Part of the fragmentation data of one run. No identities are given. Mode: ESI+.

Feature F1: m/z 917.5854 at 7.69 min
m/z	height
503.2372	3
521.2552	3
552.2678	3
565.1989	4
565.2397	5
579.2604	11
580.2597	6
583.2081	7
593.1942	6
606.2528	4
607.2542	9
608.2551	4
625.2214	100
626.2234	24
627.2216	8
639.2833	17
640.2811	6
642.2234	9
643.2327	43
644.2376	13
645.2313	2
799.5571	4
885.5624	11
886.5608	7
887.5645	2
903.5244	7
904.5320	4
917.5861	24

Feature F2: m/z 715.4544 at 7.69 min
m/z	height
95.0441	3
109.0238	1
109.0601	2
121.0632	5
123.0437	2
133.0641	2
137.0979	2
149.1003	2
155.0785	1
176.9626	3
184.0431	2
194.9753	100
195.9786	3
211.1816	3
219.1853	2
237.2002	5
311.2397	5
401.1520	2
521.4559	20
522.4527	9
523.4648	2
542.4225	2
543.4371	6
544.4449	3
545.4545	3
547.4707	33
548.4650	4
715.4514	11

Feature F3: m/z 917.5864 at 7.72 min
m/z	height
503.2355	5
552.2687	7
565.2042	5
565.2443	6
579.2596	16
580.2614	9
583.2113	5
584.2159	3
593.1958	8
606.2480	4
607.2535	16
608.2587	7
625.2214	100
626.2251	24
627.2177	12
639.2829	29
640.2856	13
641.2845	3
642.2255	14
643.2328	54
644.2355	15
645.2283	5
799.5496	4
885.5587	19
886.5664	13
903.5228	7
904.5237	3
917.5867	34

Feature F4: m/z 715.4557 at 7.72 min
m/z	height
81.0233	2
95.0422	4
109.0617	3
111.0769	2
121.0614	2
123.0415	3
135.0824	5
149.1011	3
192.9626	2
194.9760	100
195.9789	2
197.0523	2
211.1843	3
215.1221	2
219.1841	3
237.2010	9
238.2049	3
311.2412	5
521.4548	19
522.4538	8
523.4637	2
541.4238	2
543.4342	5
545.4583	3
547.4684	30
548.4835	3
561.4473	3
715.4555	14

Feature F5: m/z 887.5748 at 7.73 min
m/z	height
123.0429	2
459.2049	3
473.2283	3
487.2359	2
515.2369	12
516.2390	5
547.2677	6
549.2482	3
575.2621	50
576.2667	23
577.2750	4
591.2643	3
593.2774	2
607.2617	2
609.2684	4
622.0299	2
664.4789	2
825.5308	3
827.5508	3
869.5565	4
870.5618	5
885.5566	100
887.5713	46

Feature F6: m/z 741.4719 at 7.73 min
m/z	height
80.0024	17
109.0610	3
123.0774	4
176.9619	4
184.0435	5
194.9756	100
195.9799	6
237.1975	5
285.2241	10
313.2619	3
439.1974	4
495.2601	26
496.2658	5
521.4559	3
547.4693	23
548.4734	8
549.4787	5
551.3250	25
552.3312	12
553.3272	4
569.4562	8
570.4528	5
607.3923	21
608.3845	5
609.3970	4
663.4551	14
664.4509	4
741.4697	15

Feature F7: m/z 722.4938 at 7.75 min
m/z	height
109.0612	2
121.0640	2
137.0981	1
184.0458	1
237.1972	1
311.2415	3
313.2571	1
383.1313	3
439.1968	19
440.2000	6
495.2608	89
496.2651	28
497.2660	5
521.4531	2
547.4698	17
548.4728	12
549.4834	5
550.4871	2
551.3268	100
552.3288	32
553.3346	7
607.3914	81
608.3947	35
609.3964	7
663.4556	47
664.4593	18
665.4643	5
685.4333	5

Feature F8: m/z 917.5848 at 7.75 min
m/z	height
503.2418	7
521.2528	6
552.2686	8
565.1983	4
565.2418	11
579.2595	24
580.2651	13
583.2068	13
593.1937	11
606.2462	10
607.2556	20
608.2534	8
625.2209	94
626.2243	29
627.2234	8
639.2824	44
640.2858	17
641.2858	4
642.2241	27
643.2318	100
644.2336	22
645.2286	9
799.5549	8
885.5612	24
886.5607	17
887.5690	7
903.5298	7
917.5850	43

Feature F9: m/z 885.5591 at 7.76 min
m/z	height
515.2444	1
575.2664	3
576.2650	1
593.2767	1
608.2615	1
622.0257	1
825.5359	3
826.5391	2
827.5610	1
885.5590	100

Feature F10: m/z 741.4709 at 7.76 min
m/z	height
80.0030	11
122.0631	3
123.0805	5
135.0815	4
149.1007	3
184.0444	3
194.9770	100
195.9812	6
237.2008	4
311.2482	3
439.1958	3
487.2339	4
495.2608	22
496.2687	6
547.4716	23
548.4745	7
549.4779	6
550.4896	4
551.3250	21
552.3320	8
569.4567	7
570.4539	3
571.4678	3
607.3881	19
608.3956	7
663.4583	7
664.4550	3
741.4640	13

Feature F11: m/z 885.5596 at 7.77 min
m/z	height
515.2375	1
575.2653	3
576.2662	1
608.2550	1
825.5352	3
826.5370	1
827.5418	1
885.5585	100

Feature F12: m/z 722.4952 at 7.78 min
m/z	height
95.0434	2
121.0632	1
135.0816	3
237.1981	2
238.2023	2
311.2412	2
383.1346	3
439.1938	18
440.1984	3
495.2610	97
496.2642	28
497.2666	5
521.4536	4
547.4684	21
548.4713	12
549.4852	6
550.4830	2
551.3256	100
552.3279	40
553.3313	8
607.3900	89
608.3937	33
609.4028	6
663.4541	42
664.4594	22
665.4612	6
685.4400	7
686.4427	2

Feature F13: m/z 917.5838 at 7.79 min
m/z	height
503.2398	3
552.2715	4
565.2419	7
579.2603	13
580.2641	5
582.2061	4
583.2124	11
584.2139	2
593.1906	5
606.2490	4
607.2551	15
608.2592	4
622.0253	3
625.2216	65
626.2269	13
627.2236	5
639.2805	19
640.2856	7
641.2188	2
642.2255	17
643.2309	100
644.2363	26
645.2331	6
799.5595	3
885.5613	12
886.5641	6
903.5244	3
917.5862	25

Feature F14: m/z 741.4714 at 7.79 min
m/z	height
80.0033	6
124.0517	3
155.0746	3
159.0821	3
176.9651	2
184.0425	8
192.9649	2
194.9759	100
195.9783	6
237.1971	4
311.2421	2
439.1968	3
495.2637	21
496.2629	4
547.4710	18
548.4726	7
549.4784	2
550.4878	3
551.3252	15
552.3296	5
569.4520	5
587.4602	2
607.3907	14
608.3969	6
663.4531	8
664.4605	2
665.4561	2
741.4671	14

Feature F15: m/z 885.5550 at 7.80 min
m/z	height
515.2370	1
575.2576	1
825.5320	4
826.5386	2
827.5399	1
885.5543	100

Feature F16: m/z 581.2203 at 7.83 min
m/z	height
74.0845	28
83.1183	3
92.1176	7
99.0932	3
119.1583	4
123.1257	4
123.1653	6
124.1656	13
128.1646	5
181.1769	4
310.3497	4
310.3750	4
310.9253	3
563.0381	100
564.0262	62
565.0335	11

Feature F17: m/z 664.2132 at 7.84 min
m/z	height
97.0890	1
123.1339	2
124.1374	1
159.1854	1
237.2495	2
251.2748	1
307.3291	1
327.2982	3
363.4376	1
383.4075	9
384.4229	4
439.4960	26
440.4943	11
441.4869	2
441.5215	2
495.4212	1
495.5974	100
496.6039	30
496.7325	1
497.5995	8
522.7748	2
551.6908	60
552.6907	21
553.6981	6
554.6498	1
607.7756	31
608.7771	14
609.8019	4

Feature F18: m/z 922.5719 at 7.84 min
m/z	height
537.4895	2
565.5135	3
570.4825	2
582.5117	3
583.5228	11
584.5217	7
585.5186	6
586.5466	2
593.5000	4
594.5184	2
595.5103	4
607.5657	3
611.5429	2
625.5411	40
626.5464	17
627.5429	20
628.5458	7
629.5541	2
641.5547	1
642.5448	20
643.5582	100
644.5625	47
645.5660	44
646.5672	14
647.5525	3
891.0281	3
892.0419	2
903.9838	2

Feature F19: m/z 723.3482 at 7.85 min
m/z	height
95.0836	3
135.1372	3
184.1209	6
363.3144	2
383.2937	4
439.3836	17
440.3912	5
495.4648	84
496.4668	31
497.4659	5
521.6487	3
547.6779	5
548.6823	11
549.6902	3
550.7043	2
551.5455	100
552.5450	37
553.5508	9
607.6265	90
608.6304	39
609.6380	10
663.7047	62
664.7101	26
665.7128	4
685.7074	9
686.7001	4
721.6384	2
721.6834	2

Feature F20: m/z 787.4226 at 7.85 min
m/z	height
122.0979	56
123.0995	10
124.0901	100
125.0923	10
127.1240	4
184.1064	4
195.0364	17
325.3203	4
351.3509	8
495.4152	26
496.4178	9
551.4108	6
551.4941	45
552.5016	15
553.4875	3
555.3826	4
561.6154	76
562.6171	29
563.6244	7
577.4312	5
607.5670	43
608.5727	23
609.5786	7
663.6476	25
664.6512	13
665.6609	6
784.6688	13
785.6718	7

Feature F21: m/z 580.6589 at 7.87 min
m/z	height
310.2932	100
311.2964	20
312.3003	3
326.3634	1
344.3763	8
345.3793	3
562.6152	11
563.6188	5

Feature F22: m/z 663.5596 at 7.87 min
m/z	height
123.0539	2
124.0632	1
251.0510	1
307.1261	1
327.0960	1
363.1920	2
383.1589	4
384.1642	2
439.2336	36
440.2344	10
441.2401	1
495.3020	100
496.3039	37
497.3120	9
498.3140	1
521.4915	1
551.3693	63
552.3725	21
553.3749	5
607.4375	29
608.4396	11
609.4468	2
661.4072	2

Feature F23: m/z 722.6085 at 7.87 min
m/z	height
95.0483	2
97.0641	1
121.0708	1
123.0863	2
135.0888	2
237.2113	2
311.2617	4
383.1519	2
439.2224	16
440.2245	5
495.2911	100
496.2940	27
497.2950	5
521.4847	3
547.5002	25
548.5035	14
549.5096	6
551.3579	94
552.3605	35
553.3629	9
607.4247	81
608.4277	33
609.4332	7
610.4352	2
663.4902	46
664.4941	21
665.4961	5
685.4772	9

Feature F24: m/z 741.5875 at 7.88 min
m/z	height
80.0085	5
83.0447	2
95.0484	2
123.0482	3
123.0908	2
124.0546	2
135.0871	2
137.0996	2
176.9703	5
184.0515	5
194.9838	100
195.9879	6
237.2054	2
413.2129	2
439.2205	3
495.2813	9
496.2944	3
547.4906	18
548.4931	7
549.4993	3
551.3455	12
552.3493	5
569.4688	6
570.4745	4
607.4137	8
608.4132	5
663.4722	8
664.4897	4

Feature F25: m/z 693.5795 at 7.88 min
m/z	height
81.0256	4
83.0437	2
85.0597	3
95.0460	6
97.0607	6
109.0647	6
111.0812	5
121.0653	3
123.0835	3
135.0857	4
137.1023	2
139.0808	2
149.1029	2
163.1219	2
165.1420	2
177.1425	2
211.1869	13
212.1927	2
219.1934	2
237.2073	9
238.2108	2
285.2333	7
311.2520	10
519.4443	2
521.4658	100
522.4694	43
523.4745	9
691.3545	2

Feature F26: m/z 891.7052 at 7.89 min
m/z	height
230.1188	13
423.2183	16
495.2069	11
495.2497	8
496.2465	18
497.2171	12
509.2216	10
525.2844	9
537.2251	8
553.2492	10
567.2640	15
568.2788	11
569.2445	29
570.2491	21
571.2567	47
572.2683	17
611.2592	36
612.2649	100
613.2725	89
614.2786	39
615.2954	7
828.5532	7
846.5833	10
848.5515	11
849.5829	17
851.5858	11
888.5885	51
889.5969	18

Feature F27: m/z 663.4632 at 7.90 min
m/z	height
307.0972	1
327.0658	1
383.1325	7
384.1399	3
439.1980	41
440.2008	10
441.2025	1
495.2630	100
496.2666	34
497.2693	4
498.2701	2
551.3282	62
552.3304	23
553.3337	3
607.3925	27
608.3956	10
609.3932	2
661.3577	4
663.4585	9

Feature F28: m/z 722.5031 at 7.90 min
m/z	height
81.0251	2
121.0623	2
135.0825	2
184.0441	2
237.1982	2
311.2419	3
312.2433	2
363.1649	2
439.1964	19
440.1984	4
495.2616	84
496.2665	23
497.2673	5
521.4538	3
547.4707	23
548.4738	15
549.4814	6
550.4830	3
551.3257	100
552.3287	35
553.3317	7
607.3914	73
608.3942	34
609.3972	5
663.4531	46
664.4570	23
665.4581	3
685.4386	7

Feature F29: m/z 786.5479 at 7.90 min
m/z	height
122.0581	78
123.0605	4
124.0492	100
125.0520	7
127.0852	3
184.0464	6
194.9751	21
311.2445	4
325.2192	8
351.2327	7
439.1936	5
479.2086	4
495.2597	30
496.2612	7
551.3253	45
552.3273	17
555.2175	9
561.4449	88
562.4467	29
563.4563	7
577.2654	7
607.3880	41
608.3926	17
609.3959	5
663.4509	26
664.4497	13
783.4297	36
784.4360	20

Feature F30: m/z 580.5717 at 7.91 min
m/z	height
74.0127	3
97.0229	1
105.0284	2
109.0590	1
121.0620	3
122.0577	2
124.0463	6
137.0614	2
138.0591	1
139.0764	2
165.0561	1
166.0693	2
237.0858	2
261.1282	1
285.0979	1
310.2558	100
311.2601	18
312.2625	3
344.3376	10
347.2553	2
525.8931	1
562.5538	13
563.5553	4
564.5522	1
577.3858	1

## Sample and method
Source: Pseudo-nitzschia multistriata
MS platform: impact HD
Preparation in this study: Cells dried and extracted with methanol; supernatants extracted by C18 solid phase extraction and eluted with methanol. UPLC Kinetex C18 column, Bruker Maxis Impact Q-TOF, ESI positive mode.
Run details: material: cells (endometabolome)
Title: Pseudo-nitzschia multistriata
MassIVE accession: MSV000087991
